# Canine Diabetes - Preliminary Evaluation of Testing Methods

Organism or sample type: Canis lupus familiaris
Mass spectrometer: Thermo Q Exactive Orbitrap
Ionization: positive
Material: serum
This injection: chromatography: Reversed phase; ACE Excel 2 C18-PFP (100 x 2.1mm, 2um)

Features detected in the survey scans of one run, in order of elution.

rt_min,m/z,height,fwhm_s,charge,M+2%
9.58,227.1272,8.0e4,7,-,-
9.59,91.5045,9.9e4,8,-,-
9.60,77.9985,1.4e5,8,-,-
9.60,179.1063,8.3e4,4,-,-
9.62,232.0963,1.6e5,3,-,-
9.63,82.0221,6.8e5,15,-,-
9.63,82.5371,3.7e5,8,-,-
9.63,147.0620,3.0e5,16,-,-
9.63,95.0438,2.4e5,11,-,-
9.63,345.2264,2.0e5,3,-,-
9.63,73.5316,1.6e5,6,-,-
9.63,214.1224,1.2e5,5,-,-
9.63,176.1065,8.4e4,3,-,-
9.63,325.1612,7.9e4,9,-,-
9.64,161.0958,1.3e5,4,-,-
9.65,279.1581,9.6e4,4,-,-
9.67,286.2007,3.0e5,3,-,-
9.67,246.1331,1.3e5,3,-,-
9.68,79.0178,2.7e5,7,-,-
9.69,295.1510,3.5e5,3,1,-
9.69,233.1741,3.2e5,4,-,-
9.69,255.1565,2.1e5,5,1,-
9.70,91.5045,1.2e5,11,-,-
9.70,82.0191,1.1e5,13,-,-
9.72,146.0598,2.3e5,4,-,-
9.72,160.0754,1.4e5,3,-,-
9.72,253.1411,9.8e4,6,-,-
9.73,102.0059,2.9e5,14,-,-
9.73,88.5089,8.8e4,5,-,-
9.74,141.1271,1.5e5,12,-,-
9.76,135.0802,3.1e5,3,-,-
9.76,83.5169,2.4e5,17,-,-
9.76,149.0594,2.0e5,4,-,-
9.76,211.0958,1.8e5,4,-,-
9.76,77.9985,1.4e5,50,-,-
9.76,166.0515,8.3e4,5,-,-
9.79,109.0416,2.6e5,125,-,-
9.79,197.1166,9.1e4,4,-,-
9.79,112.0282,8.3e4,83,-,-
9.81,286.2005,4.7e5,4,-,-
9.81,82.5371,3.5e5,11,-,-
9.81,90.5068,3.0e5,20,-,-
9.81,295.1509,2.4e5,3,-,-
9.83,91.5044,1.6e5,3,-,-
9.83,109.1013,9.8e4,7,-,-
9.83,173.1167,9.4e4,5,-,-
9.86,208.0389,4.5e5,300,-,-
9.86,162.0672,2.8e5,4,-,-
9.86,99.0138,2.5e5,35,-,-
9.86,130.0650,2.2e5,3,-,-
9.86,193.9732,1.7e5,89,-,-
9.86,203.1273,1.4e5,3,-,-
9.87,171.1375,1.3e5,4,-,-
9.87,153.1272,9.2e4,4,-,-
9.88,363.2156,3.6e5,3,-,-
9.88,90.5066,3.0e5,3,-,-
9.88,83.5169,2.2e5,14,-,-
9.88,216.1590,1.7e5,5,-,-
9.88,367.2083,8.3e4,12,-,-
9.91,231.0759,5.5e5,3,-,-
9.91,132.0806,5.0e5,5,1,-
9.91,103.0365,2.2e5,223,-,-
9.91,442.3365,1.9e5,6,1,-
9.91,73.5316,1.4e5,7,-,-
9.92,91.5045,1.3e5,7,-,-
9.92,191.1037,1.1e5,15,-,-
9.92,88.5089,1.0e5,52,-,-
9.92,447.2922,8.2e4,6,-,-
9.93,82.0221,5.5e5,6,-,-
9.93,82.5371,3.4e5,6,-,-
9.93,223.1687,3.3e5,5,1,-
9.93,327.2157,2.5e5,6,1,-
9.93,263.1610,1.1e5,5,-,-
9.93,205.1583,9.3e4,5,-,-
9.95,531.3089,1.1e5,3,-,-
9.95,152.0163,1.0e5,6,-,-
9.95,496.2727,9.7e4,3,1,-
9.96,222.1459,3.3e5,9,1,-
9.96,220.1326,2.2e5,3,-,-
9.96,206.1171,2.1e5,3,-,-
9.96,293.0759,1.2e5,3,-,-
9.97,295.1510,1.1e5,3,-,-
9.99,216.1588,3.8e5,3,-,-
9.99,79.0178,2.4e5,22,-,-
9.99,132.1017,1.1e5,8,-,-
10.00,480.2770,5.9e5,4,1,-
10.00,304.1146,4.3e5,2,-,-
10.00,200.1640,4.1e5,9,1,-
10.00,554.2450,3.7e5,4,1,-
10.00,538.2799,3.7e5,4,1,-
10.00,835.3709,1.6e5,3,-,-
10.00,277.0266,1.4e5,4,-,-
10.00,131.0308,1.3e5,4,-,-
10.00,84.0576,1.0e5,4,-,-
10.00,98.0964,1.0e5,2,-,-
10.01,123.0440,9.4e5,4,-,-
10.01,194.0520,8.5e5,4,2,-
10.01,172.0573,7.5e5,4,2,-
10.01,224.1276,4.8e5,3,-,-
10.01,119.0490,4.8e5,4,-,-
10.01,159.5302,4.4e5,4,-,-
10.01,147.0438,4.4e5,4,-,-
10.01,230.1745,3.8e5,3,-,-
10.01,462.2661,3.1e5,4,1,-
10.01,201.5700,2.8e5,4,-,-
10.01,402.1327,2.4e5,4,-,-
10.01,107.0486,2.3e5,4,-,-
10.01,346.0700,2.3e5,3,-,-
10.01,175.5354,2.1e5,4,-,-
10.01,305.0433,2.1e5,4,-,-
10.01,361.1058,2.0e5,4,-,-
10.01,366.0850,2.0e5,4,-,-
10.01,152.5603,1.9e5,4,-,-
10.01,212.1640,1.9e5,3,-,-
10.01,97.0760,1.8e5,97,-,-
10.01,164.0684,1.8e5,4,-,-
10.01,326.0962,1.7e5,4,-,-
10.01,377.0786,1.6e5,4,-,-
10.01,160.5303,1.5e5,3,-,-
10.01,151.1114,1.4e5,32,-,-
10.01,208.0598,1.3e5,3,-,-
10.01,182.5439,1.2e5,3,-,-
10.01,140.0359,1.2e5,4,-,-
10.01,132.5121,9.7e4,3,-,-
10.01,118.0650,8.0e4,4,-,-
10.02,169.1219,1.8e5,33,-,-
10.02,377.1849,1.7e5,4,-,-
10.03,265.0811,3.8e5,4,-,-
10.03,216.1953,1.9e5,2,-,-
10.03,221.0917,1.6e5,5,-,-
10.03,203.0810,8.6e4,3,-,-
10.04,220.1326,2.6e5,3,-,-
10.04,263.1611,2.4e5,4,-,-
10.04,223.1687,2.3e5,5,-,-
10.06,102.0066,3.0e5,36,-,-
10.06,349.2576,1.5e5,3,-,-
10.06,73.5316,1.3e5,8,-,-
10.06,91.5044,1.3e5,7,-,-
10.06,162.0757,1.2e5,4,-,-
10.06,214.6189,1.0e5,3,-,-
10.07,237.1092,2.3e5,3,-,-
10.07,232.1537,8.7e4,3,-,-
10.08,82.0221,5.9e5,8,-,-
10.08,92.5223,3.7e5,29,-,-
10.08,323.1457,1.3e5,4,-,-
10.10,195.1375,1.7e5,3,-,-
10.10,82.0191,1.0e5,8,-,-
10.10,296.9698,7.8e4,49,-,-
10.11,82.5371,3.3e5,8,-,-
10.11,106.0287,1.7e5,225,-,-
10.11,89.0081,1.4e5,12,-,-
10.11,295.1512,1.2e5,4,-,-
10.11,91.5238,1.2e5,92,-,-
10.12,88.0757,2.6e5,445,-,-
10.12,83.5168,2.2e5,14,-,-
10.12,225.1114,9.8e4,3,-,-
10.14,162.0757,1.1e5,3,-,-
10.16,213.1457,6.5e5,3,1,-
10.16,191.1637,4.6e5,3,-,-
10.16,90.5067,4.1e5,10,-,-
10.16,311.1458,2.2e5,4,-,-
10.16,73.5316,1.4e5,7,-,-
10.16,183.1376,8.7e4,14,-,-
10.17,186.0184,1.6e5,83,-,-
10.17,143.1064,1.4e5,21,-,-
10.17,209.1164,9.3e4,4,-,-
10.19,141.1272,1.0e5,6,-,-
10.22,82.5371,3.2e5,14,-,-
10.22,73.5316,1.3e5,11,-,-
10.24,349.2578,1.9e5,3,-,-
10.24,152.9468,9.4e4,51,-,-
10.25,185.0230,3.8e5,247,-,-
10.26,193.9732,1.7e5,83,-,-
10.29,79.0178,2.0e5,4,-,-
10.29,239.1635,1.1e5,4,-,-
10.29,295.1510,9.5e4,4,-,-
10.29,391.2834,8.7e4,25,1,-
10.30,95.0438,2.6e5,23,-,-
10.30,279.1562,8.5e4,3,-,-
10.30,255.9433,8.1e4,49,-,-
10.33,500.3787,2.2e5,5,1,-
10.33,311.1457,1.9e5,12,-,-
10.33,170.0596,1.5e5,3,-,-
10.33,174.0670,8.9e4,3,-,-
10.33,109.1013,8.4e4,6,-,-
10.33,237.1469,8.2e4,5,-,-
10.34,188.0703,7.8e5,3,-,-
10.34,317.2103,7.1e5,3,-,-
10.34,388.2685,5.6e5,3,-,-
10.34,393.2238,3.6e5,3,-,-
10.34,225.6112,3.0e5,3,-,-
10.34,291.1950,1.4e5,3,-,-
10.34,227.1272,1.4e5,3,-,-
10.34,309.2053,1.2e5,3,-,-
10.34,263.1999,1.2e5,3,-,-
10.34,171.1377,9.9e4,8,-,-
10.34,224.5923,9.8e4,3,-,-
10.35,79.0178,2.0e5,5,-,-
10.37,89.0081,1.4e5,11,-,-
10.37,618.4416,7.8e4,7,1,-
10.38,427.2659,1.3e5,3,-,-
10.38,242.6322,8.6e4,2,-,-
10.38,381.1872,8.3e4,5,-,-
10.38,90.5034,8.3e4,4,-,-
10.39,82.0221,5.2e5,13,-,-
10.39,291.2158,2.1e5,5,-,-
10.39,308.2423,1.4e5,5,-,-
10.40,288.2162,6.9e5,3,1,-
10.40,313.1977,1.8e5,5,1,-
10.41,83.5168,1.8e5,3,-,-
10.43,79.0178,1.9e5,9,-,-
10.43,217.1429,1.0e5,3,-,-
10.44,123.0802,2.5e5,5,-,-
10.44,250.1430,1.8e5,3,-,-
10.44,181.1220,1.3e5,4,-,-
10.44,73.5316,1.3e5,5,-,-
10.44,169.0749,1.2e5,3,-,-
10.44,369.1877,1.0e5,5,-,-
10.44,199.1322,9.3e4,4,-,-
10.44,144.1379,9.3e4,3,-,-
10.44,310.2000,8.8e4,3,-,-
10.45,82.5371,2.8e5,9,-,-
10.47,427.2658,8.8e5,4,1,-
10.47,405.2837,6.9e5,3,-,-
10.47,242.6321,3.7e5,3,2,-
10.47,387.2729,2.5e5,6,-,-
10.47,422.3103,1.8e5,3,-,-
10.48,177.0780,4.5e5,3,-,-
10.48,83.5168,2.0e5,11,-,-
10.48,222.1188,9.6e4,3,-,-
10.48,132.0807,7.9e4,3,-,-
10.49,155.1063,2.5e5,6,-,-
10.51,95.0438,2.5e5,13,-,-
10.53,77.9985,1.1e5,40,-,-
10.53,369.1877,1.1e5,4,-,-
10.53,289.1540,9.0e4,3,-,-
10.53,237.1462,8.3e4,4,-,-
10.53,136.0212,7.7e4,10,-,-
10.55,266.1720,5.9e5,3,-,-
10.55,130.0651,2.2e5,4,-,-
10.55,182.5986,2.1e5,3,-,-
10.55,99.0138,1.9e5,29,-,-
10.56,188.0702,3.3e5,4,-,-
10.56,267.1585,9.3e4,5,-,-
10.57,90.5068,5.3e5,21,-,-
10.57,92.5223,3.1e5,5,-,-
10.58,387.2729,4.3e5,3,1,-
10.58,405.2836,3.9e5,3,-,-
10.58,82.5371,3.1e5,6,-,-
10.58,242.6322,2.9e5,3,2,-
10.58,422.3103,2.4e5,3,-,-
10.58,213.1480,1.3e5,5,-,-
10.60,235.1299,1.7e5,4,-,-
10.60,323.1456,1.5e5,5,-,-
10.60,230.1744,1.3e5,4,-,-
10.60,195.1375,9.0e4,5,-,-
10.61,209.1532,1.5e5,4,-,-
10.61,229.1429,7.8e4,5,-,-
10.62,90.5066,5.2e5,3,-,-
10.65,82.0221,5.0e5,11,-,-
10.65,155.1428,1.9e5,12,-,-
10.65,238.1431,1.8e5,3,-,-
10.66,90.5067,5.4e5,3,-,-
10.66,199.1800,3.7e5,3,-,-
10.66,92.5223,3.0e5,16,-,-
10.66,236.1616,2.4e5,15,1,-
10.66,215.1273,1.2e5,4,-,-
10.67,237.0864,7.9e5,3,-,-
10.67,256.1073,3.1e5,3,-,-
10.67,214.1796,2.1e5,15,1,-
10.69,167.0699,2.5e5,3,-,-
10.70,277.1427,7.4e5,3,1,-
10.70,210.1848,3.5e5,3,-,-
10.70,295.1526,1.7e5,3,-,-
10.73,558.4204,2.1e5,6,1,-
10.73,83.5168,1.7e5,10,-,-
10.74,73.5316,1.5e5,9,-,-
10.74,398.3106,8.8e4,11,-,-
10.74,442.3364,8.3e4,9,1,-
10.75,353.2314,6.6e5,3,1,-
10.75,335.2208,6.5e5,4,1,-
10.75,216.6060,2.8e5,3,2,-
10.75,317.2104,2.1e5,3,1,-
10.75,246.1245,1.1e5,4,-,-
10.75,393.2238,7.8e4,3,-,-
10.77,89.5066,9.6e5,9,-,-
10.77,90.5067,6.1e5,5,-,-
10.77,79.0178,1.7e5,62,-,-
10.77,90.5032,8.0e4,6,-,-
10.78,94.5456,2.4e5,269,-,-
10.78,311.1459,8.6e4,3,-,-
10.79,327.1403,1.6e5,3,-,-
10.80,89.0081,2.2e5,8,-,-
10.82,83.5168,1.9e5,9,-,-
10.82,131.5523,9.5e4,40,-,-
10.84,89.0080,1.7e5,3,-,-
10.86,187.1259,8.1e5,4,-,-
10.87,169.0624,9.5e5,3,2,-
10.87,112.0755,5.0e5,3,-,-
10.87,148.5492,3.5e5,4,-,-
10.87,86.0963,2.9e5,3,-,-
10.87,147.5694,2.5e5,3,-,-
10.87,199.1072,2.4e5,3,-,-
10.87,127.0563,2.0e5,3,-,-
10.87,311.1269,1.9e5,3,-,-
10.87,352.1535,1.8e5,4,-,-
10.87,276.1174,1.6e5,2,-,-
10.87,134.5404,1.5e5,3,-,-
10.87,296.0911,1.3e5,2,-,-
10.87,203.1206,1.2e5,3,-,-
10.87,155.0538,1.0e5,3,-,-
10.87,251.1270,9.9e4,2,-,-
10.87,339.1406,9.9e4,9,-,-
10.88,91.5045,2.7e5,40,-,-
10.88,467.0943,1.7e5,2,-,-
10.91,90.5067,7.0e5,11,-,-
10.91,261.1091,4.0e5,4,-,-
10.91,89.0081,1.8e5,4,-,-
10.91,73.5316,1.3e5,16,-,-
10.91,171.1376,8.6e4,6,-,-
10.91,163.0750,8.5e4,4,-,-
10.92,89.5067,8.7e5,10,-,-
10.92,269.1376,2.2e5,3,-,-
10.93,92.5223,2.8e5,32,-,-
10.95,353.2290,8.0e5,3,1,-
10.95,205.6138,6.7e5,3,-,-
10.95,313.2365,4.9e5,3,1,-
10.95,348.2734,1.9e5,3,-,-
10.95,235.1134,1.6e5,3,-,-
10.95,139.1115,1.3e5,10,-,-
10.95,213.6001,1.2e5,3,-,-
10.95,163.1114,9.6e4,3,-,-
10.96,366.2841,2.1e5,5,1,-
10.97,123.0488,8.4e5,252,-,-
10.97,124.5435,1.9e5,251,-,-
10.97,371.2396,1.1e5,6,-,-
10.99,512.3341,3.4e5,6,1,-
10.99,89.0081,2.0e5,6,-,-
10.99,83.5168,1.6e5,8,-,-
10.99,275.6438,1.3e5,6,-,-
10.99,385.1821,8.1e4,8,-,-
11.00,104.1067,2.3e5,7,-,-
11.00,253.1042,1.4e5,4,-,-
11.00,213.1593,1.0e5,3,-,-
11.01,82.5371,2.7e5,15,-,-
11.01,95.0438,2.5e5,11,-,-
11.04,261.1091,7.9e5,4,1,-
11.04,239.1272,2.0e5,4,-,-
11.04,163.0750,1.1e5,4,-,-
11.05,163.0387,2.4e5,3,-,-
11.05,195.0647,1.3e5,3,-,-
11.06,205.6138,8.7e5,3,2,-
11.06,313.2364,8.4e5,3,-,-
11.06,90.5067,8.0e5,8,-,-
11.06,192.1379,7.8e5,3,1,-
11.06,295.2259,6.6e5,3,1,-
11.06,405.2837,6.4e5,5,1,5
11.06,348.2734,3.5e5,3,-,-
11.06,327.1405,2.9e5,3,1,-
11.06,222.1189,2.4e5,5,2,-
11.06,185.1161,1.8e5,4,-,-
11.06,213.6001,1.5e5,3,-,-
11.06,235.1133,1.3e5,3,-,-
11.06,385.1829,1.0e5,5,-,-
11.06,293.1716,9.4e4,7,-,-
11.08,195.1739,2.8e5,3,-,-
11.08,89.0081,2.1e5,5,-,-
11.08,199.1688,1.6e5,3,-,-
11.08,387.2729,1.4e5,5,-,-
11.08,177.1635,1.3e5,3,-,-
11.09,616.4623,1.9e5,6,1,-
11.09,544.4056,8.3e4,11,1,-
11.11,73.5316,1.3e5,10,-,-
11.13,90.5067,7.6e5,3,-,-
11.13,253.0813,5.2e5,4,-,-
11.13,311.1456,1.3e5,4,-,-
11.13,500.3789,1.2e5,10,-,-
11.13,309.1439,7.9e4,3,-,-
11.14,209.0915,2.3e5,4,-,-
11.14,83.5168,1.7e5,8,-,-
11.14,223.0632,9.7e4,4,-,-
11.16,181.0404,2.2e5,4,2,-
11.16,157.1221,1.9e5,8,-,-
11.17,134.0445,4.5e5,3,-,-
11.17,196.0964,2.7e5,3,-,-
11.17,456.3526,1.5e5,10,1,-
11.18,102.0076,2.2e5,4,-,-
11.20,91.5044,3.6e5,19,-,-
11.20,155.1063,2.1e5,6,-,-
11.21,89.5066,8.0e5,5,-,-
11.21,98.9842,1.7e5,106,-,-
11.21,183.1376,1.2e5,8,-,-
11.22,159.0914,2.7e5,4,-,-
11.22,412.3258,2.0e5,8,1,-
11.23,82.5371,2.3e5,9,-,-
11.25,166.0973,1.7e5,117,-,-
11.25,83.5168,1.4e5,5,-,-
11.26,268.1876,4.6e5,17,1,-
11.26,215.1637,3.8e5,3,1,-
11.26,197.1531,1.8e5,5,-,-
